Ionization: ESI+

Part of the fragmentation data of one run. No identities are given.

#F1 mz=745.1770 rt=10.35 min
99.0815, 5; 101.0922, 5; 159.1250, 4; 219.1508, 4; 273.1968, 4; 281.8578, 5; 291.2207, 6; 302.2001, 9; 313.1989, 5; 403.2903, 5; 409.2751, 6; 621.4097, 5; 627.4311, 7; 683.4578, 4; 725.4823, 14; 725.8368, 20; 726.1545, 6; 740.2467, 4; 740.8407, 8; 741.1769, 22; 741.5015, 22; 741.8405, 5; 742.0182, 6; 742.8436, 5; 743.4883, 6; 745.1807, 100

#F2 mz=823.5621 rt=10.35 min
173.0810, 9; 234.8325, 7; 271.1891, 7; 381.2454, 9; 482.3095, 7; 540.3527, 7; 565.0364, 10; 671.9321, 8; 699.2774, 8; 753.6139, 8; 770.1958, 7; 773.7732, 8; 774.8480, 7; 775.1976, 9; 783.0397, 7; 786.0399, 9; 804.2101, 13; 819.2263, 11; 819.5746, 14; 819.8932, 16; 820.1059, 8; 820.5851, 11; 820.8710, 8; 821.1508, 8; 821.2258, 18; 821.5825, 20; 821.9025, 15; 823.5547, 100

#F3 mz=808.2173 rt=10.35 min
206.1427, 12; 301.1872, 12; 307.7048, 22; 307.9506, 12; 322.2023, 12; 369.2278, 18; 437.2757, 20; 547.3391, 13; 591.3754, 11; 641.4426, 12; 754.9105, 15; 759.8485, 16; 760.1859, 17; 788.8769, 34; 789.2161, 23; 790.8558, 12; 796.8508, 13; 803.8745, 70; 804.2098, 95; 804.5557, 80; 804.8857, 49; 804.9645, 17; 805.3890, 12; 805.5600, 28; 806.0736, 20; 806.2505, 12; 806.5151, 12; 806.5733, 69; 808.2121, 100

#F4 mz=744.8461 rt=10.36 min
101.0957, 6; 108.0860, 5; 157.1213, 4; 215.1469, 3; 351.9196, 3; 365.2516, 4; 438.2868, 4; 447.2858, 4; 496.3284, 4; 563.3859, 4; 677.4135, 3; 725.4942, 12; 725.8331, 12; 726.1596, 5; 726.5090, 8; 740.4988, 7; 740.7756, 3; 740.8422, 34; 741.0101, 4; 741.1708, 40; 741.2576, 5; 741.5051, 18; 741.8448, 11; 742.5087, 7; 742.7488, 3; 742.8540, 6; 743.1894, 11; 744.8425, 100

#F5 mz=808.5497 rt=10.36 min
148.0905, 5; 389.2623, 5; 463.2839, 5; 505.3496, 6; 525.8652, 4; 547.3544, 5; 583.4064, 5; 612.4030, 6; 688.3684, 4; 690.3250, 4; 739.1743, 4; 759.8688, 4; 760.1909, 5; 788.5678, 4; 788.8583, 9; 789.2022, 5; 789.5544, 5; 790.2501, 4; 795.6021, 4; 795.8647, 5; 799.7721, 5; 804.0574, 6; 804.2123, 13; 804.5436, 17; 804.8892, 18; 805.2167, 9; 805.5668, 7; 806.5622, 14; 806.9005, 4; 808.5509, 100

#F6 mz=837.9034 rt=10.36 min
205.0874, 6; 215.1417, 5; 264.1850, 9; 317.1644, 6; 344.9012, 5; 364.2431, 5; 417.2673, 6; 430.2709, 5; 449.2750, 5; 550.8796, 9; 706.0037, 7; 711.5045, 6; 725.4893, 12; 760.1981, 5; 761.6268, 7; 778.5374, 9; 789.2023, 6; 796.5517, 5; 797.3568, 5; 798.3466, 7; 800.3024, 7; 804.5645, 5; 808.5697, 6; 828.5267, 7; 833.5497, 10; 834.5721, 9; 835.0925, 5; 835.2126, 6; 835.6063, 11; 835.7753, 8; 836.2557, 12; 837.8951, 100

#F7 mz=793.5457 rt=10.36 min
186.1264, 6; 337.2385, 8; 351.8831, 7; 395.0062, 6; 440.2946, 8; 578.3768, 6; 603.9097, 6; 612.4098, 9; 641.4280, 11; 725.8312, 11; 726.1636, 6; 740.1802, 6; 740.5053, 20; 744.1645, 7; 764.1783, 9; 774.1808, 8; 774.5198, 12; 774.8509, 8; 789.2003, 26; 789.3901, 8; 789.5405, 100; 789.8706, 89; 790.2118, 39; 790.3517, 6; 790.5491, 18; 791.5538, 19; 791.6100, 8; 793.5385, 52

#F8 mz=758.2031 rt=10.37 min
389.2555, 21; 424.1071, 21; 487.3395, 29; 489.3441, 26; 512.0005, 21; 665.4443, 22; 703.9755, 21; 720.7157, 27; 740.1659, 34; 749.0967, 22; 754.1770, 42; 754.5107, 23; 754.8550, 100; 755.1806, 89; 755.4547, 23; 755.5106, 93; 755.8417, 42; 756.0193, 29; 756.1870, 27; 758.1991, 48

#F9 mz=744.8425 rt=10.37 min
233.1723, 4; 329.2260, 4; 331.2181, 3; 380.2496, 4; 409.2748, 3; 511.3504, 3; 525.3535, 4; 545.3668, 3; 563.3817, 3; 706.1656, 3; 709.4831, 3; 719.9864, 3; 725.5052, 13; 725.8302, 16; 726.1656, 17; 736.7240, 4; 737.5025, 3; 740.4967, 3; 740.8374, 24; 741.1699, 26; 741.5116, 19; 741.7457, 3; 741.8373, 4; 742.5161, 6; 742.8577, 4; 744.8426, 100

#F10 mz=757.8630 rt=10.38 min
98.0680, 18; 101.0688, 17; 217.1019, 20; 255.1570, 15; 282.1895, 21; 456.3147, 16; 519.3514, 15; 590.3906, 17; 641.4308, 18; 663.3602, 21; 725.5094, 24; 739.0005, 29; 742.3358, 16; 752.8585, 16; 754.1681, 25; 754.5131, 33; 754.8436, 38; 755.1837, 77; 755.5107, 100; 755.6348, 17; 755.8435, 34; 756.1675, 18; 757.8667, 47

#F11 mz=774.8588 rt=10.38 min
115.0724, 7; 117.0914, 3; 157.1196, 4; 197.1135, 3; 265.1801, 3; 307.6955, 3; 329.2360, 2; 369.2044, 2; 438.2934, 3; 467.3036, 3; 477.3069, 3; 495.3240, 3; 496.4846, 3; 511.3344, 4; 517.5857, 3; 525.3397, 3; 651.4291, 3; 679.4487, 4; 717.2458, 3; 723.4895, 3; 737.4905, 4; 755.2604, 2; 771.5458, 3; 771.5931, 3; 772.1851, 3; 772.5334, 7; 772.8445, 3; 772.9521, 4; 773.1978, 6; 774.8646, 100

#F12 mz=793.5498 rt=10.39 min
101.0978, 6; 215.1545, 8; 307.6960, 6; 551.3599, 6; 554.3756, 12; 612.9124, 6; 619.3874, 5; 670.4423, 6; 740.1772, 7; 745.3318, 7; 773.4547, 6; 774.2048, 6; 774.5388, 11; 774.8673, 10; 775.1885, 9; 782.0759, 6; 789.1993, 44; 789.5422, 100; 789.8719, 98; 790.0259, 6; 790.0687, 5; 790.2040, 49; 790.5462, 22; 791.3994, 5; 791.8461, 6; 793.5399, 60

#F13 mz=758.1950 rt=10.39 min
117.0910, 17; 257.0920, 14; 301.1983, 19; 325.2223, 14; 409.2534, 14; 447.2928, 23; 467.3047, 24; 471.8165, 14; 518.3267, 19; 713.5824, 15; 720.0063, 17; 735.4953, 15; 738.5120, 18; 739.0076, 19; 750.8350, 14; 754.5211, 16; 754.6058, 17; 754.8464, 43; 755.1853, 100; 755.5160, 71; 755.8516, 43; 756.0087, 16; 756.1872, 20

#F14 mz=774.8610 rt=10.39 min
87.0429, 3; 102.1028, 2; 172.1088, 3; 175.1331, 3; 224.2156, 2; 267.1703, 3; 379.2458, 3; 394.9482, 3; 467.3182, 3; 488.3157, 3; 554.3740, 2; 575.8766, 2; 612.3942, 2; 642.1028, 2; 651.4502, 3; 725.4864, 6; 725.8312, 4; 729.0047, 3; 760.2049, 2; 772.4901, 2; 772.5482, 5; 772.8847, 3; 773.0588, 3; 773.2373, 3; 773.2934, 2; 774.8632, 100

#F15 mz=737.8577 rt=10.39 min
99.0827, 65; 115.0796, 34; 197.1143, 25; 247.8287, 58; 273.1802, 31; 345.2296, 24; 389.2501, 23; 395.2516, 26; 409.2618, 33; 437.2803, 28; 447.2856, 46; 467.3083, 42; 505.3406, 38; 525.3493, 31; 531.6899, 26; 553.3646, 25; 582.3883, 34; 612.4219, 40; 716.4859, 26; 734.8240, 72; 735.1101, 23; 735.1591, 92; 735.4987, 100; 735.8169, 31

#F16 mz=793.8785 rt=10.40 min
117.0915, 7; 175.1292, 7; 293.1928, 6; 305.2099, 6; 438.2851, 8; 467.3000, 6; 571.0581, 6; 700.4492, 7; 725.4965, 6; 735.4996, 8; 740.1789, 15; 744.8475, 9; 745.8409, 7; 755.7439, 7; 759.5125, 8; 774.2127, 9; 774.5331, 18; 775.1812, 7; 789.5327, 31; 789.8691, 58; 790.2089, 49; 790.4215, 6; 790.5526, 22; 791.2861, 6; 791.5462, 20; 792.0602, 6; 792.2288, 8; 793.8785, 100

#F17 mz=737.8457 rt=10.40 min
99.0748, 32; 197.1150, 32; 206.1332, 26; 247.8299, 34; 264.1108, 23; 301.2056, 33; 380.2423, 28; 389.2441, 25; 400.2784, 26; 467.3094, 37; 496.8343, 29; 525.3605, 24; 612.9297, 36; 734.0249, 60; 734.5326, 28; 734.8204, 100; 734.9893, 24; 735.1723, 68; 735.4985, 59; 735.8106, 52; 735.9862, 27; 736.1645, 40; 736.2296, 27

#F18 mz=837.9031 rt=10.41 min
214.1554, 5; 231.1587, 6; 244.1824, 6; 261.1202, 6; 277.1701, 6; 284.9469, 6; 291.0803, 5; 297.9683, 7; 321.6995, 6; 342.7212, 8; 386.1313, 14; 431.9544, 5; 439.3115, 5; 455.9762, 7; 496.8260, 6; 519.3687, 6; 557.3757, 5; 561.3562, 6; 581.4197, 6; 606.4060, 6; 720.4901, 9; 740.2437, 8; 778.8566, 9; 781.5232, 7; 789.8823, 11; 794.5384, 5; 800.3696, 8; 800.9875, 5; 823.5718, 7; 834.5809, 7; 835.5955, 6; 835.7243, 5; 835.8936, 5; 836.1725, 8; 837.9016, 100

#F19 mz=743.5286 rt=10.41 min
101.0948, 6; 117.1000, 5; 215.1405, 7; 233.1768, 6; 313.2022, 6; 389.2555, 5; 437.2787, 6; 438.2904, 7; 447.2939, 5; 506.3383, 6; 563.3620, 6; 619.4027, 5; 725.4809, 9; 725.8265, 7; 726.1593, 7; 739.5032, 17; 739.7552, 5; 740.1707, 100; 740.3113, 5; 740.4995, 80; 740.8352, 89; 740.9670, 7; 741.1736, 33; 741.5056, 10; 743.5222, 9

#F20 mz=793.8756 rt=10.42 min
157.1221, 6; 273.1877, 14; 355.2820, 6; 363.9079, 7; 431.2897, 6; 545.3790, 6; 725.8365, 6; 731.4198, 6; 735.8268, 6; 738.8364, 6; 740.0186, 6; 740.1719, 11; 740.5036, 9; 759.8647, 7; 769.1824, 8; 774.1920, 7; 774.5323, 21; 774.8642, 18; 782.2843, 10; 789.5402, 34; 789.6409, 6; 789.8640, 55; 790.2117, 29; 790.2749, 8; 790.5496, 15; 790.8823, 6; 791.5245, 8; 792.0701, 6; 792.2189, 13; 793.8737, 100

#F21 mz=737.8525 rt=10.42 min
99.0810, 54; 115.0716, 28; 157.1228, 26; 175.1283, 27; 233.1741, 33; 244.1667, 31; 267.1756, 25; 273.1868, 27; 313.2009, 26; 325.2118, 32; 351.2184, 26; 364.2342, 31; 380.2652, 27; 409.2489, 36; 438.2892, 33; 447.2861, 29; 466.2980, 41; 467.3089, 100; 505.3352, 31; 545.3564, 25; 563.3902, 27; 582.3886, 28; 592.8595, 27; 612.3976, 35; 734.1488, 44; 734.4775, 34; 734.8220, 33; 735.1592, 66; 735.4977, 77; 735.7674, 28; 735.8253, 29

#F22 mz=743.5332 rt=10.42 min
102.0981, 7; 186.1228, 7; 261.1392, 6; 447.2892, 7; 466.2967, 7; 563.3792, 5; 621.4174, 8; 647.7473, 6; 668.6447, 6; 679.4629, 6; 691.8022, 5; 703.1922, 6; 713.9956, 6; 725.5001, 9; 725.8223, 10; 726.1730, 6; 737.5311, 7; 739.5140, 11; 740.0308, 9; 740.1652, 84; 740.5098, 100; 740.7925, 7; 740.8396, 48; 741.1766, 42; 741.5067, 13; 741.8338, 6; 741.9661, 6

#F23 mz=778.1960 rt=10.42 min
725.4938, 8; 726.5082, 4; 759.5159, 5; 759.8494, 3; 760.1921, 5; 774.0892, 4; 774.1954, 58; 774.5287, 100; 774.6090, 3; 774.8639, 71; 774.9404, 4; 775.1954, 41; 775.5303, 19; 775.8663, 12; 778.1960, 7

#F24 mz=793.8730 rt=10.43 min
87.0425, 5; 126.0731, 6; 215.1462, 7; 233.1658, 5; 291.1724, 6; 409.2722, 4; 745.5380, 7; 774.1897, 13; 774.5316, 11; 774.8746, 10; 775.1917, 4; 782.5359, 4; 789.5422, 16; 789.8677, 26; 790.0440, 4; 790.2091, 11; 790.5415, 12; 790.8629, 5; 791.2048, 4; 791.3145, 4; 791.5494, 11; 791.8817, 6; 792.0702, 11; 792.2290, 8; 793.8751, 100

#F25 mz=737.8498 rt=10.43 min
175.1364, 40; 186.1248, 37; 244.1630, 55; 273.1851, 74; 301.1961, 35; 305.8764, 49; 306.2108, 74; 322.2021, 48; 342.7171, 54; 344.9041, 66; 380.7523, 51; 409.7690, 66; 467.3056, 49; 496.3279, 100; 497.8304, 41; 525.3544, 38; 525.8549, 44; 583.8887, 70; 612.4163, 52; 621.4174, 60; 680.4763, 34; 720.5741, 40; 734.0436, 50; 734.4785, 39; 734.8292, 83; 735.1600, 85; 735.4979, 99; 735.8286, 48; 736.1659, 45

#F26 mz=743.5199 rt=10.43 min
197.1102, 10; 445.2758, 6; 447.2873, 6; 505.3332, 8; 563.3705, 9; 621.4190, 8; 622.4286, 6; 679.4670, 8; 680.4725, 8; 725.5068, 7; 725.8235, 8; 735.4996, 9; 739.5048, 12; 739.5540, 6; 740.1705, 45; 740.5025, 100; 740.7405, 14; 740.8314, 55; 741.1781, 19; 741.4988, 15; 741.8282, 11; 743.5207, 14

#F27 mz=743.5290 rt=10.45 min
117.0895, 11; 233.1820, 6; 286.8494, 8; 325.2214, 12; 362.2470, 7; 389.2500, 6; 466.3036, 6; 488.3268, 7; 524.3386, 6; 612.4192, 8; 621.4131, 9; 679.4630, 11; 725.4939, 9; 725.8121, 6; 739.3271, 7; 739.8204, 8; 740.0097, 10; 740.1740, 74; 740.5085, 100; 740.7517, 6; 740.8336, 44; 741.1723, 31; 741.5086, 10; 741.8286, 16; 743.5276, 12

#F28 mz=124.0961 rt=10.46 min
83.0591, 91; 84.0544, 91; 107.0599, 100; 115.9640, 91

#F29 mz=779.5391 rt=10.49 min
101.0991, 8; 117.0875, 18; 157.1217, 8; 234.1495, 7; 305.8642, 7; 330.8824, 7; 414.2914, 8; 505.3374, 10; 641.9333, 8; 725.4871, 13; 725.8322, 8; 743.9347, 7; 745.1774, 13; 759.5406, 20; 759.8497, 23; 760.1893, 26; 771.7289, 7; 774.8605, 8; 775.1703, 9; 775.5338, 45; 775.8611, 20; 776.0613, 18; 776.5297, 13; 776.8698, 9; 777.0657, 9; 777.5511, 21; 777.8845, 15; 779.5361, 100

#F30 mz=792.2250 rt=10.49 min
101.0983, 8; 107.0762, 10; 215.1411, 7; 456.4709, 7; 577.3967, 7; 662.7338, 9; 721.4700, 8; 745.1701, 9; 745.5028, 7; 745.8533, 7; 774.5204, 14; 786.2098, 9; 788.1945, 17; 788.3102, 7; 788.5256, 29; 788.5842, 10; 788.8640, 89; 788.9724, 9; 789.2016, 100; 789.4838, 13; 789.5438, 83; 789.8637, 30; 790.0526, 13; 790.2017, 16; 790.5621, 9; 792.2139, 13

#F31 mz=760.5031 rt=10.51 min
224.0990, 31; 263.1336, 44; 282.1843, 38; 325.2249, 31; 350.2122, 32; 496.3291, 98; 583.4011, 33; 642.0071, 34; 691.6356, 32; 698.4709, 40; 705.4578, 36; 710.9657, 33; 728.5063, 33; 737.5080, 40; 738.8353, 40; 741.5099, 33; 757.1571, 31; 757.5286, 42; 757.8674, 75; 758.2037, 100; 758.5413, 72; 758.8856, 55
